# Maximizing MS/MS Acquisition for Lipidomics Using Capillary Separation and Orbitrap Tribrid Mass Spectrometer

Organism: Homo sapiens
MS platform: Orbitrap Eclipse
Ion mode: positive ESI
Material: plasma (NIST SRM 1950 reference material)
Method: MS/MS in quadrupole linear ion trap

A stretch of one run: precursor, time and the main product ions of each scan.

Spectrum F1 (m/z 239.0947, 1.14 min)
m/z: 60.9621, 67.0261, 68.9940, 70.0091, 72.9470, 73.8761, 81.0330, 82.9781, 88.0280, 91.0680, 92.0851, 94.9540, 99.0610, 103.0300, 104.8890, 105.9961, 116.9660, 121.0200, 123.0300, 124.0430, 132.9930, 134.0060, 141.0161, 145.1500, 149.0701, 152.8180, 156.0090, 158.1780, 167.1610, 173.9370, 193.9100, 196.1861, 203.9100, 211.9800, 216.9081, 222.1130
INTENSITY: 9, 12, 9, 10, 35, 13, 13, 9, 15, 29, 23, 14, 15, 20, 15, 24, 13, 10, 16, 8, 14, 12, 8, 14, 8, 10, 16, 19, 9, 9, 8, 11, 10, 17, 15, 100

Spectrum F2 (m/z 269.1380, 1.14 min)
m/z: 56.9310, 57.8980, 71.0450, 84.9760, 88.0730, 94.9140, 97.0400, 99.0840, 100.0281, 102.0640, 103.0060, 110.0760, 111.0060, 122.0740, 122.9330, 136.1110, 149.1110, 152.9081, 158.1140, 165.2100, 168.0451, 170.1230, 171.9660, 180.9351, 187.9591, 189.2010, 196.1431, 210.0990, 214.2530, 226.8281, 229.0481, 235.1520, 241.1730, 242.1760, 251.9760, 253.0980
INTENSITY: 19, 5, 17, 6, 6, 4, 3, 100, 73, 7, 7, 7, 5, 4, 5, 5, 4, 4, 24, 4, 6, 8, 4, 6, 4, 11, 4, 5, 4, 3, 4, 4, 4, 4, 7, 7

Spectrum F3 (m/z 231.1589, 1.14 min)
m/z: 55.0291, 56.9950, 67.0200, 68.8810, 81.0461, 83.0501, 95.0211, 97.0590, 100.0940, 105.0451, 108.1271, 108.9050, 111.0750, 118.9810, 121.0820, 123.1491, 125.0760, 128.9160, 130.9270, 132.9401, 136.9770, 145.0811, 147.1750, 149.1270, 156.9300, 158.0530, 161.0780, 167.0290, 171.0800, 174.9640, 184.8990, 185.2300, 189.0601, 202.8780, 213.0780, 213.9111
INTENSITY: 36, 47, 26, 44, 48, 31, 64, 39, 23, 56, 26, 18, 38, 18, 40, 25, 24, 23, 34, 60, 33, 28, 20, 58, 38, 17, 44, 24, 47, 100, 21, 38, 72, 34, 57, 21

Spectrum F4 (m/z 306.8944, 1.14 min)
m/z: 56.9880, 58.9310, 69.0070, 71.0660, 88.0040, 89.0060, 90.9410, 99.0530, 109.0001, 112.9220, 113.9451, 121.0360, 122.9350, 135.0491, 137.0790, 148.8961, 151.0611, 163.0801, 179.1850, 183.0030, 187.0630, 210.1250, 213.0110, 215.0881, 223.0861, 224.7530, 229.1721, 233.1160, 239.0870, 242.9801, 247.0391, 256.0770, 260.9171, 261.2831, 264.9790, 288.9791
INTENSITY: 3, 4, 3, 4, 3, 4, 21, 3, 5, 6, 3, 100, 3, 3, 3, 5, 6, 5, 3, 3, 6, 3, 36, 5, 6, 3, 3, 4, 3, 4, 4, 3, 4, 3, 3, 8

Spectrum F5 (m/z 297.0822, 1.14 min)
m/z: 56.9240, 59.0361, 72.9620, 74.1080, 81.0590, 88.0930, 89.0240, 91.0280, 92.8700, 94.9850, 96.9571, 99.0120, 103.0080, 107.0481, 150.8130, 162.8780, 164.0670, 165.0911, 167.0010, 169.9750, 175.9481, 182.0650, 197.2381, 225.1180, 225.8390, 226.2470, 226.7811, 227.1541, 227.9421, 228.8200, 266.1471, 267.9650, 279.8890, 280.9530, 281.8851, 283.8711
INTENSITY: 22, 8, 31, 14, 13, 22, 8, 32, 8, 21, 11, 74, 11, 16, 10, 8, 8, 10, 9, 9, 9, 9, 8, 12, 48, 8, 10, 51, 100, 16, 10, 9, 13, 10, 31, 24

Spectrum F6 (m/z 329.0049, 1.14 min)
m/z: 56.9530, 85.9930, 90.0430, 91.0741, 98.9340, 123.0621, 133.1160, 137.0841, 148.8961, 151.1930, 154.9741, 162.9421, 164.8670, 168.9640, 169.9251, 176.0660, 214.1701, 221.2770, 222.9771, 225.2020, 227.1060, 231.2171, 234.1520, 236.9811, 239.0541, 241.1031, 242.1000, 259.0780, 270.9110, 272.1411, 274.1581, 277.0401, 294.8511, 301.0150, 302.0980, 311.9600
INTENSITY: 3, 3, 4, 100, 38, 5, 3, 3, 54, 3, 6, 3, 4, 4, 4, 3, 3, 4, 7, 4, 3, 6, 4, 4, 12, 23, 3, 3, 3, 5, 4, 4, 3, 3, 3, 5

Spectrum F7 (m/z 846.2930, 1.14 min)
m/z: 91.0130, 220.9420, 225.0141, 227.0340, 239.0421, 280.8961, 295.1270, 299.1421, 307.3040, 323.1660, 327.2800, 344.1091, 346.9890, 419.9541, 484.6681, 488.1530, 505.2060, 547.0370, 555.5330, 569.0060, 571.7700, 575.0270, 579.6670, 620.3200, 633.0700, 660.7330, 666.9060, 689.4990, 691.0220, 706.3160, 718.1820, 727.0470, 733.3351, 761.9260, 768.0160, 778.2100
INTENSITY: 35, 100, 58, 29, 36, 16, 66, 21, 12, 13, 16, 18, 14, 22, 23, 15, 12, 16, 20, 13, 12, 11, 17, 14, 20, 14, 20, 17, 14, 14, 14, 11, 21, 22, 25, 18

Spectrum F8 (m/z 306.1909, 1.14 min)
m/z: 54.9221, 56.9740, 69.9631, 72.9920, 84.9261, 88.0221, 90.8870, 98.9960, 102.0671, 112.0380, 113.1081, 121.1000, 138.1420, 143.1631, 145.0090, 163.1160, 164.0970, 165.0990, 169.1020, 172.2140, 175.1870, 177.2000, 179.0721, 185.0571, 201.0510, 205.9150, 218.1561, 220.8120, 226.9380, 232.0380, 238.9520, 260.0850, 271.1940, 277.9741, 288.0540, 289.1410
INTENSITY: 6, 3, 3, 20, 7, 17, 5, 100, 3, 3, 15, 4, 6, 10, 3, 6, 5, 14, 6, 4, 3, 4, 4, 6, 4, 4, 5, 4, 3, 4, 4, 6, 6, 6, 13, 4

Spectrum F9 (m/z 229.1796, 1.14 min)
m/z: 54.9280, 55.9770, 57.0040, 67.0030, 69.0390, 71.0331, 73.0451, 81.0970, 82.9910, 88.0741, 95.0910, 99.0011, 100.1281, 100.8970, 105.0860, 107.1071, 108.0070, 109.1040, 111.0250, 113.0921, 114.1040, 115.0630, 119.0470, 123.0060, 129.0010, 132.9730, 135.0301, 142.1041, 147.1740, 150.9180, 155.0251, 157.0140, 159.0150, 183.0431, 200.8740, 212.0840
INTENSITY: 21, 3, 8, 5, 32, 4, 3, 3, 10, 16, 8, 2, 100, 3, 6, 2, 72, 11, 4, 2, 20, 15, 3, 9, 3, 3, 3, 4, 4, 11, 2, 3, 3, 5, 3, 3

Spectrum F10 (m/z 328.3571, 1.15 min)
m/z: 57.0291, 69.0020, 70.8991, 73.0250, 83.0420, 89.0950, 90.0750, 91.1110, 95.0951, 98.9270, 107.1430, 111.1410, 149.0941, 153.9140, 159.0530, 174.9160, 186.0050, 192.9341, 209.1460, 215.1590, 220.9960, 225.0961, 227.1250, 230.1191, 233.0120, 233.9611, 238.0980, 239.0750, 247.2780, 250.9400, 252.0100, 265.0240, 284.8960, 293.2850, 310.3170, 311.9410
INTENSITY: 7, 8, 5, 11, 5, 4, 4, 13, 14, 5, 5, 5, 4, 4, 3, 3, 3, 5, 3, 4, 79, 33, 3, 5, 3, 8, 4, 100, 3, 3, 9, 3, 3, 5, 3, 3

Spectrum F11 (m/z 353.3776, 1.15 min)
m/z: 57.0330, 71.0610, 81.0621, 83.9220, 84.9800, 95.0570, 97.0610, 98.9880, 100.0311, 104.9710, 111.0020, 114.8590, 120.9641, 123.0851, 136.9970, 138.8330, 140.8410, 175.8921, 177.1741, 184.8510, 205.2450, 212.0991, 215.9900, 219.1050, 221.0660, 230.0400, 237.2200, 244.9551, 253.2090, 265.1950, 271.0590, 275.1290, 293.0370, 298.7280, 325.1380, 335.1830
INTENSITY: 83, 20, 12, 8, 10, 12, 13, 100, 32, 6, 31, 14, 11, 17, 6, 11, 9, 6, 9, 6, 11, 9, 10, 13, 11, 20, 6, 11, 8, 9, 13, 12, 7, 6, 7, 18

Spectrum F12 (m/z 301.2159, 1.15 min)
m/z: 56.9370, 68.9560, 70.9821, 86.1131, 94.9990, 99.0850, 106.9500, 111.0830, 113.0990, 120.9570, 126.1090, 131.0720, 133.0621, 134.9631, 138.8640, 141.1321, 148.9540, 155.0411, 157.0971, 163.0820, 175.0230, 184.9620, 201.2531, 210.9950, 215.0911, 216.0801, 218.9070, 223.0630, 226.9060, 242.0400, 243.0461, 254.9680, 259.8040, 272.8960, 273.2770, 282.9731
INTENSITY: 53, 23, 19, 28, 33, 36, 23, 24, 39, 21, 33, 30, 66, 35, 18, 20, 17, 37, 34, 19, 16, 21, 17, 16, 65, 54, 23, 22, 22, 100, 17, 65, 31, 16, 17, 83

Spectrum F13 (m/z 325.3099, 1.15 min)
m/z: 57.0150, 58.9711, 69.0370, 71.0920, 83.0941, 85.0860, 86.0040, 95.0070, 97.0600, 100.9050, 123.0160, 125.1281, 135.0000, 148.9500, 158.9900, 160.9241, 163.0130, 176.8900, 181.1970, 183.8140, 190.9620, 196.9781, 200.8850, 221.0821, 222.9420, 224.9290, 233.1830, 237.9020, 261.0140, 279.0880, 281.2040, 283.0620, 289.1710, 296.8440, 298.8220, 307.1331
INTENSITY: 93, 34, 70, 100, 60, 36, 30, 19, 25, 17, 30, 40, 32, 27, 17, 21, 22, 16, 17, 22, 16, 37, 21, 29, 22, 18, 48, 19, 43, 32, 18, 21, 22, 17, 26, 63

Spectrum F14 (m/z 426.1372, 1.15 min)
m/z: 56.9561, 71.0561, 81.0431, 97.0361, 139.0531, 149.0491, 157.1010, 167.0970, 185.0780, 203.1190
INTENSITY: 8, 15, 3, 3, 27, 3, 2, 3, 28, 100

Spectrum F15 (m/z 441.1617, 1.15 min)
m/z: 99.0410, 199.0780, 292.8170, 315.2210, 352.1811, 352.6671, 366.8090, 388.3611, 423.1161
INTENSITY: 100, 2, 2, 3, 36, 3, 2, 2, 4

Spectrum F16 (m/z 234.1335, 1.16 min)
m/z: 54.9411, 58.9340, 70.9911, 81.0290, 82.9750, 84.1030, 84.9180, 89.1021, 93.0420, 95.0200, 99.0771, 111.0540, 111.8461, 116.9720, 121.1381, 122.1310, 124.1191, 127.0700, 129.0220, 147.1320, 155.0441, 158.9371, 173.0190, 178.8461, 188.1191, 191.1450, 191.8210, 198.8660, 199.1860, 205.9331, 216.1091, 217.0961
INTENSITY: 16, 6, 11, 3, 14, 3, 3, 9, 7, 4, 5, 77, 2, 4, 2, 5, 3, 2, 15, 9, 78, 2, 100, 2, 3, 3, 2, 9, 14, 7, 6, 97

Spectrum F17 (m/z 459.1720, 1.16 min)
m/z: 72.9620, 91.1120, 91.9931, 129.1310, 148.9801, 149.9560, 166.9790, 167.9600, 221.1140, 222.0091, 225.0650, 225.9970, 226.9780, 227.9711, 239.0460, 240.1110, 270.9400, 281.0780, 281.9290, 285.0881, 294.8850, 296.1410, 299.0760, 299.8740, 300.3260, 314.0710, 314.9741, 333.2201, 343.7670, 370.0260, 374.7460, 375.3201, 394.1940, 412.2850, 415.0810, 442.0620
INTENSITY: 25, 25, 13, 7, 78, 27, 62, 29, 80, 42, 97, 52, 19, 15, 100, 75, 9, 9, 15, 14, 11, 20, 47, 66, 36, 19, 7, 7, 7, 21, 7, 6, 7, 9, 8, 7

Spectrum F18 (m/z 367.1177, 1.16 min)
m/z: 56.9830, 59.0030, 65.0721, 84.9630, 101.0591, 127.1440, 144.1571, 157.1321, 163.0070, 164.8680, 179.2041, 193.0100, 225.8850, 230.9901, 239.0650, 243.9450, 244.3011, 249.3140, 251.1531, 261.9790, 263.0130, 265.2171, 266.9370, 275.2830, 278.9040, 281.1900, 284.8640, 288.9380, 289.3000, 291.0191, 302.8740, 306.8330, 307.3080, 323.1541, 337.2600, 349.2250
INTENSITY: 30, 50, 18, 52, 10, 8, 6, 11, 7, 15, 12, 13, 100, 10, 9, 100, 28, 7, 8, 9, 6, 28, 8, 6, 8, 7, 10, 8, 7, 11, 13, 12, 9, 8, 10, 12

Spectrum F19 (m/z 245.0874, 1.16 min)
m/z: 54.9940, 56.0320, 69.0011, 72.9870, 83.0200, 83.9271, 84.9731, 86.1111, 95.0970, 98.9861, 111.0511, 113.9640, 121.1530, 123.0100, 125.0190, 131.8770, 133.0181, 140.0840, 144.9601, 158.9080, 159.9830, 160.9450, 162.9730, 173.0701, 173.8591, 175.0800, 178.9680, 187.1940, 189.1000, 199.0970, 204.0940, 214.9561, 216.8961, 217.2440, 222.0410, 227.1590
INTENSITY: 46, 28, 10, 12, 53, 35, 9, 14, 16, 48, 8, 17, 12, 10, 10, 9, 19, 15, 38, 10, 15, 27, 100, 14, 10, 18, 15, 11, 11, 10, 90, 13, 38, 24, 88, 31

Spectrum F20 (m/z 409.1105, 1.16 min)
m/z: 65.0240, 83.0320, 85.0030, 91.0251, 111.1320, 119.0510, 138.1770, 159.0820, 171.1730, 175.1461, 191.1390, 194.7760, 204.8780, 209.0381, 211.1061, 224.2080, 228.9850, 237.8961, 271.0630, 280.2140, 285.0520, 285.6840, 291.1290, 298.2560, 298.8750, 304.8890, 327.3430, 340.9741, 344.9940, 349.0981, 362.9450, 367.0660, 374.2520, 391.0170, 396.8921, 398.4040
INTENSITY: 8, 9, 7, 11, 11, 5, 5, 12, 7, 9, 9, 5, 8, 10, 16, 7, 100, 5, 41, 5, 6, 7, 7, 5, 8, 5, 8, 14, 7, 11, 6, 6, 6, 17, 5, 5

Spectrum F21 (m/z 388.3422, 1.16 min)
m/z: 56.9770, 70.9991, 72.9000, 83.0570, 88.8750, 91.0551, 100.9660, 110.9881, 129.0671, 147.0370, 149.0990, 164.9720, 168.9991, 194.9640, 218.9230, 222.0060, 223.0940, 224.9481, 225.9850, 226.7470, 227.1361, 227.8840, 238.9101, 240.0801, 240.9820, 241.9641, 259.1220, 284.8161, 299.1341, 300.9120, 302.6741, 354.8430, 355.2250
INTENSITY: 11, 23, 4, 5, 2, 4, 26, 54, 100, 63, 3, 2, 2, 3, 3, 3, 4, 5, 4, 2, 7, 4, 3, 3, 4, 2, 2, 6, 4, 2, 2, 4, 12

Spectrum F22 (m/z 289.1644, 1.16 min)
m/z: 68.9710, 71.0750, 81.1100, 83.0260, 87.0091, 90.8670, 94.9890, 97.1170, 99.0030, 108.9780, 111.0580, 113.0141, 118.9881, 121.0900, 123.1200, 135.1170, 143.0270, 147.1101, 150.9291, 159.0970, 160.8661, 163.0051, 171.1730, 183.0860, 187.1540, 191.0831, 200.9360, 215.1361, 216.9210, 219.1320, 233.2630, 243.0550, 247.1451, 253.1150, 270.8480, 271.2250
INTENSITY: 20, 19, 10, 9, 12, 26, 20, 15, 100, 14, 22, 15, 16, 14, 13, 11, 28, 12, 9, 11, 13, 23, 12, 9, 11, 20, 15, 24, 11, 23, 12, 16, 10, 29, 15, 42

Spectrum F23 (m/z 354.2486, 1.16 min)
m/z: 55.0000, 56.9250, 58.9160, 73.0840, 85.1200, 87.0030, 95.0300, 99.0271, 105.0530, 112.0270, 132.9270, 141.8670, 152.9551, 164.8610, 175.0570, 208.2331, 210.1890, 222.1890, 224.7460, 227.1440, 249.2980, 254.9541, 258.9470, 272.0271, 285.2080, 291.0000, 294.2860, 295.0530, 299.7660, 307.9780, 309.1571, 318.8960, 319.2170, 325.9821, 327.7420, 336.1111
INTENSITY: 13, 13, 100, 19, 10, 99, 6, 17, 10, 8, 12, 8, 11, 7, 12, 8, 10, 7, 8, 20, 7, 9, 11, 9, 8, 12, 8, 9, 10, 7, 7, 7, 11, 10, 10, 33

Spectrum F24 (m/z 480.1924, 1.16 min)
m/z: 64.9420, 91.0840, 135.0800, 150.9341, 166.9481, 193.0300, 222.8660, 223.2071, 225.1170, 226.0490, 227.2050, 228.1340, 237.2400, 241.0131, 243.2200, 259.9990, 263.9581, 283.0110, 295.0010, 296.7140, 297.1190, 297.8100, 299.1210, 300.8501, 301.1910, 303.1170, 318.1650, 356.8950, 369.8730, 371.1890, 372.0680, 372.9980, 380.3310, 391.0980, 434.4200, 462.1351
INTENSITY: 34, 34, 31, 55, 48, 34, 27, 97, 65, 41, 67, 38, 56, 100, 45, 27, 24, 49, 53, 39, 41, 24, 67, 42, 60, 28, 35, 24, 26, 68, 29, 94, 28, 24, 24, 49

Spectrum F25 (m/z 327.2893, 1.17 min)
m/z: 54.9660, 56.9590, 66.9830, 81.0691, 83.0460, 85.0430, 95.0650, 98.9501, 100.1171, 107.0020, 109.1451, 116.8750, 118.9221, 123.1141, 125.1131, 131.0780, 137.1120, 144.9230, 147.1030, 148.9860, 152.0380, 152.9590, 170.9451, 174.9371, 185.2390, 203.0260, 215.1221, 228.1580, 229.0110, 232.9520, 242.8631, 250.9550, 267.1880, 281.0361, 291.2880, 309.1131
INTENSITY: 2, 4, 6, 2, 3, 4, 15, 100, 3, 3, 2, 3, 4, 4, 4, 3, 6, 2, 4, 2, 5, 23, 6, 12, 3, 3, 7, 6, 8, 26, 2, 16, 2, 3, 2, 6

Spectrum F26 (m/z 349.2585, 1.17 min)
m/z: 56.0020, 57.0451, 58.9160, 71.0401, 93.0050, 98.9881, 100.0661, 116.9850, 123.0340, 137.0970, 146.0670, 147.0010, 148.9310, 157.0530, 161.1770, 163.1460, 181.1560, 189.0720, 196.9410, 204.9790, 207.2611, 211.1811, 214.8240, 227.1360, 228.9960, 239.1960, 243.0281, 246.9550, 261.2610, 271.1781, 284.8451, 296.2030, 307.2010, 313.1831, 330.9321, 331.3740
INTENSITY: 2, 31, 5, 2, 3, 5, 6, 3, 3, 10, 2, 100, 12, 4, 5, 7, 4, 4, 4, 4, 3, 4, 3, 2, 26, 7, 2, 3, 5, 3, 3, 4, 3, 8, 11, 6

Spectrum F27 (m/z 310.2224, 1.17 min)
m/z: 56.9530, 58.9421, 59.9500, 68.9090, 85.0811, 90.8950, 101.0741, 105.0261, 116.9951, 124.8690, 128.9610, 137.0860, 141.9570, 149.0550, 163.0110, 165.0610, 168.1780, 176.1370, 176.9511, 181.1780, 225.0351, 226.8770, 228.8730, 233.1161, 237.0590, 240.0160, 242.2060, 257.2870, 264.1830, 264.7650, 265.1550, 292.1631
INTENSITY: 12, 60, 13, 7, 6, 6, 100, 3, 6, 2, 4, 2, 4, 2, 3, 3, 3, 2, 2, 4, 4, 3, 4, 3, 4, 2, 3, 5, 2, 7, 7, 2

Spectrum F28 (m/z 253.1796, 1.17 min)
m/z: 56.9221, 69.0611, 80.9860, 83.1080, 84.9901, 87.0420, 95.0201, 99.0741, 121.9351, 122.9710, 133.0370, 140.0070, 140.8770, 141.9540, 144.8690, 159.1471, 161.0460, 165.8990, 173.1831, 180.0500, 181.1051, 181.7771, 194.1310, 194.9380, 198.1781, 201.0190, 208.0801, 209.0410, 210.0881, 212.1290, 217.9091, 219.0630, 220.7620, 225.2610, 226.1521, 236.0550
INTENSITY: 52, 17, 38, 15, 30, 28, 100, 58, 31, 17, 21, 23, 22, 30, 33, 39, 29, 18, 27, 46, 15, 21, 16, 31, 48, 21, 24, 38, 26, 17, 23, 16, 23, 19, 27, 64

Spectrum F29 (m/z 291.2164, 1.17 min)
m/z: 55.0240, 56.9401, 59.0410, 67.0030, 71.0081, 72.9531, 92.9170, 94.9960, 97.1111, 98.9520, 101.0500, 104.9721, 106.9731, 109.1430, 116.9800, 119.1070, 121.0841, 122.9490, 133.1230, 138.9500, 145.0080, 149.0240, 151.1580, 152.9931, 163.0461, 170.8061, 177.1380, 180.8990, 202.0990, 209.2560, 233.2191, 234.8620, 236.9590, 237.2620, 274.7850, 275.1520
INTENSITY: 3, 5, 7, 3, 3, 2, 4, 7, 3, 2, 100, 5, 4, 4, 2, 3, 6, 11, 3, 5, 4, 14, 3, 2, 4, 2, 3, 4, 5, 3, 4, 3, 3, 5, 2, 10

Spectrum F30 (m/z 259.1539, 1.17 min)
m/z: 54.9440, 57.0180, 70.9870, 81.0130, 82.9441, 86.0080, 94.9840, 96.9490, 98.9240, 101.0760, 104.9581, 107.0590, 108.0031, 111.0810, 121.1120, 123.1250, 129.0981, 131.9870, 137.1491, 143.0330, 144.8571, 147.0620, 156.0820, 156.9161, 158.9400, 161.1811, 164.9260, 166.9420, 175.0080, 188.8540, 202.9721, 212.9700, 215.0600, 217.1851, 231.1950, 241.1681
INTENSITY: 47, 40, 18, 34, 64, 31, 24, 20, 27, 39, 24, 15, 24, 62, 41, 15, 100, 17, 25, 29, 15, 45, 26, 25, 64, 21, 17, 20, 33, 24, 35, 38, 95, 41, 57, 53

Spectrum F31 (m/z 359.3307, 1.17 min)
m/z: 54.9010, 72.9670, 81.1160, 91.0370, 99.0370, 100.0640, 107.9820, 111.1361, 123.0280, 137.0830, 149.0840, 161.0270, 163.0140, 177.0390, 190.9661, 225.0821, 226.1461, 243.2000, 268.9680, 270.0740
INTENSITY: 6, 2, 4, 2, 100, 38, 3, 3, 3, 2, 2, 3, 3, 6, 3, 3, 3, 3, 4, 12

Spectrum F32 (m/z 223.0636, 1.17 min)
m/z: 54.9651, 56.9261, 68.9890, 79.0110, 81.0591, 83.0610, 95.1060, 97.0820, 99.0400, 105.0551, 109.0730, 123.0860, 137.0430, 147.0721, 149.1210, 151.0710, 165.0110, 169.0031, 179.1421, 197.1710, 207.0820, 208.9861, 211.0310
INTENSITY: 100, 9, 8, 13, 38, 3, 5, 4, 3, 58, 5, 3, 4, 12, 2, 3, 2, 2, 4, 4, 3, 3, 4

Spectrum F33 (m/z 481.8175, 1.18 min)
m/z: 80.9890, 90.8820, 107.9581, 136.9400, 147.1910, 294.0130, 311.8190, 318.7130, 333.6750, 334.0740, 336.0770, 339.9850, 361.8700, 366.9061, 374.1880, 389.7620, 407.2720, 407.8920, 408.1990, 409.1980, 409.8140, 416.0670, 417.9320, 418.7280, 424.2250, 425.1960, 426.0100, 431.7511, 436.0310, 437.1960, 443.9170, 447.0110, 452.2100, 453.9590, 456.0600, 463.7320
INTENSITY: 38, 46, 26, 25, 31, 43, 46, 25, 31, 31, 26, 26, 36, 29, 24, 83, 30, 96, 65, 34, 49, 28, 75, 44, 38, 26, 100, 40, 61, 24, 93, 40, 24, 29, 34, 75

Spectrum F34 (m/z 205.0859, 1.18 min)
m/z: 54.9480, 56.9150, 69.0501, 80.9911, 84.9971, 85.9590, 87.0560, 89.9131, 91.1090, 91.9440, 95.1111, 96.1051, 106.0760, 114.9641, 117.0720, 123.9860, 126.0041, 135.9610, 137.1280, 139.9560, 143.9840, 145.9740, 148.0851, 148.9540, 150.1720, 152.0141, 157.8751, 160.0140, 164.0611, 165.0540, 170.1180, 177.8530, 178.1680, 182.9061, 188.1331, 190.8031
INTENSITY: 90, 36, 23, 36, 14, 21, 56, 17, 19, 19, 34, 20, 28, 34, 24, 40, 23, 23, 18, 24, 22, 55, 52, 58, 100, 21, 28, 41, 58, 40, 24, 34, 24, 14, 100, 29

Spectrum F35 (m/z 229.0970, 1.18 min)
m/z: 42.9020, 54.9641, 56.9880, 67.0140, 69.0180, 70.9950, 72.9801, 81.0580, 83.0400, 88.0461, 95.0711, 96.9990, 100.0230, 100.9940, 105.0740, 107.0351, 108.0281, 109.0801, 114.0851, 115.1050, 120.9620, 122.9780, 129.0290, 142.0291, 151.0460, 154.9171, 159.0950, 173.1911, 183.2381, 186.9530, 200.9860, 211.0860
INTENSITY: 3, 19, 7, 2, 26, 4, 3, 3, 13, 11, 9, 3, 100, 4, 5, 3, 47, 14, 18, 12, 3, 3, 3, 4, 8, 2, 2, 4, 4, 3, 4, 4

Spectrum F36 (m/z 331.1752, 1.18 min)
m/z: 54.9940, 56.9280, 68.9240, 71.0730, 72.9680, 81.0370, 89.0701, 90.9280, 91.9680, 95.1090, 99.0120, 108.0760, 117.0420, 123.1650, 145.1491, 149.0080, 150.0090, 160.9360, 177.0450, 181.0780, 182.9891, 186.8260, 188.2101, 189.0061, 193.1760, 201.2200, 203.0720, 222.0570, 227.9581, 229.1300, 242.0240, 243.0870, 254.8630, 271.0881, 298.9601, 313.0441
INTENSITY: 6, 4, 4, 2, 8, 4, 2, 12, 7, 4, 100, 36, 5, 3, 5, 4, 2, 3, 8, 3, 4, 6, 3, 3, 4, 3, 7, 3, 2, 4, 5, 5, 2, 4, 2, 3

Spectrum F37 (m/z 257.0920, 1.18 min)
m/z: 54.9590, 57.0190, 69.0530, 71.0811, 80.9870, 83.0100, 85.0100, 89.1191, 91.0741, 95.0270, 103.0361, 105.0190, 107.9810, 109.0450, 112.8930, 117.0560, 122.0930, 124.9360, 133.1220, 136.0071, 140.9810, 142.1801, 143.1260, 145.1291, 158.9700, 160.9780, 171.1150, 173.0381, 175.1141, 183.0030, 196.9990, 198.9711, 201.1180, 211.0340, 229.0900, 239.0711
INTENSITY: 25, 70, 25, 15, 18, 9, 9, 11, 6, 23, 9, 9, 100, 11, 7, 15, 10, 7, 6, 39, 18, 24, 7, 6, 7, 10, 9, 13, 14, 15, 12, 19, 9, 13, 7, 16

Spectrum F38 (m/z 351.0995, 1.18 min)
m/z: 56.9760, 99.9120, 101.0291, 144.1000, 147.8791, 148.8881, 158.9901, 161.0320, 177.0790, 177.7970, 179.0780, 189.1931, 196.9721, 199.9830, 203.0211, 210.1190, 219.1800, 228.1410, 236.9891, 240.8831, 249.0851, 255.2131, 262.9970, 264.7970, 267.8790, 273.2010, 281.1340, 291.1080, 298.0600, 305.7820, 306.8580, 309.0141, 331.8210, 333.1560, 333.7601, 336.9270
INTENSITY: 10, 7, 100, 5, 9, 7, 9, 6, 6, 7, 11, 14, 13, 6, 6, 7, 11, 50, 6, 6, 10, 6, 6, 5, 6, 6, 7, 9, 6, 9, 8, 9, 6, 21, 7, 7

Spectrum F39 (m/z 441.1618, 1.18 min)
m/z: 56.9661, 58.9680, 99.0461, 99.9580, 102.1100, 111.1071, 117.0710, 129.1220, 133.0900, 135.0230, 135.9490, 175.1080, 230.9380, 231.2541, 239.1440, 243.1190, 277.7650, 286.9850, 301.1811, 305.2070, 305.9481, 317.9310, 335.0350, 336.1550, 339.9320, 341.3200, 342.8420, 353.2060, 361.9760, 378.2961, 392.8400, 398.0970, 413.9470, 414.2851, 416.0730, 424.0250
INTENSITY: 8, 36, 100, 19, 6, 5, 6, 6, 14, 6, 6, 7, 5, 6, 7, 6, 6, 6, 9, 6, 12, 5, 5, 8, 6, 6, 5, 42, 6, 7, 8, 5, 9, 7, 5, 13

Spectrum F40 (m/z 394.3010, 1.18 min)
m/z: 56.9001, 85.0460, 86.0821, 87.8980, 99.0160, 100.0900, 111.0880, 115.1480, 128.9541, 131.0640, 138.1410, 149.0210, 149.8150, 154.8570, 161.0360, 166.0570, 178.8941, 185.0180, 190.0850, 219.9721, 223.0951, 239.0040, 243.2510, 243.7880, 262.2720, 272.0590, 282.3450, 289.0881, 306.2891, 319.2810, 334.2270, 337.3920, 352.1960, 359.2550, 375.3571, 376.1110
INTENSITY: 44, 25, 31, 20, 19, 28, 30, 21, 19, 22, 30, 100, 53, 21, 26, 23, 18, 33, 34, 28, 50, 19, 19, 29, 23, 19, 19, 35, 19, 26, 21, 32, 19, 32, 22, 64
